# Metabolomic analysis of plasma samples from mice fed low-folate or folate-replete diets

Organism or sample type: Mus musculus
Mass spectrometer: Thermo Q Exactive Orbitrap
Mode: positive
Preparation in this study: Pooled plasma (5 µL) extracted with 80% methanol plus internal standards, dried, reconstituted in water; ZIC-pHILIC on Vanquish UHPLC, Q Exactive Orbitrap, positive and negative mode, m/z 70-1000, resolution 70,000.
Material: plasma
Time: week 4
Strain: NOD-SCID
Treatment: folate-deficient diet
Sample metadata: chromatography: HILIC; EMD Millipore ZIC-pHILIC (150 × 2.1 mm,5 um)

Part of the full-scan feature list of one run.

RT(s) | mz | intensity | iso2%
465 | 118.065 | 1.0e6 | -
466 | 229.155 | 2.2e6 | -
468 | 146.081 | 1.6e6 | -
469 | 968.473 | 3.5e6 | -
470 | 968.807 | 3.0e6 | -
470 | 970.699 | 1.9e6 | -
472 | 144.982 | 6.5e6 | -
472 | 968.251 | 1.4e6 | -
472 | 146.118 | 1.4e6 | -
472 | 970.143 | 1.1e6 | -
475 | 273.108 | 1.8e6 | -
476 | 162.113 | 4.6e8 | 1
476 | 146.118 | 6.3e6 | -
476 | 970.254 | 2.0e6 | -
477 | 873.328 | 1.0e6 | -
478 | 162.107 | 3.4e6 | -
478 | 162.120 | 3.1e6 | 80
478 | 163.110 | 1.9e6 | -
478 | 162.167 | 1.7e6 | -
478 | 873.629 | 1.1e6 | -
479 | 160.133 | 3.5e7 | 1
479 | 162.105 | 3.2e6 | -
479 | 124.087 | 2.0e6 | -
481 | 146.118 | 9.3e6 | -
481 | 233.915 | 2.0e6 | -
481 | 873.732 | 1.4e6 | -
482 | 135.102 | 6.1e6 | -
483 | 279.101 | 2.8e6 | -
485 | 144.982 | 7.1e6 | -
485 | 244.129 | 1.6e6 | -
490 | 203.139 | 2.1e6 | -
490 | 235.913 | 1.6e6 | -
491 | 166.053 | 4.9e6 | -
491 | 175.108 | 4.4e6 | -
493 | 104.071 | 2.2e6 | -
494 | 135.102 | 5.6e6 | -
496 | 166.053 | 8.5e6 | 5
496 | 188.035 | 1.5e6 | -
497 | 149.027 | 1.2e6 | -
502 | 247.129 | 3.4e6 | -
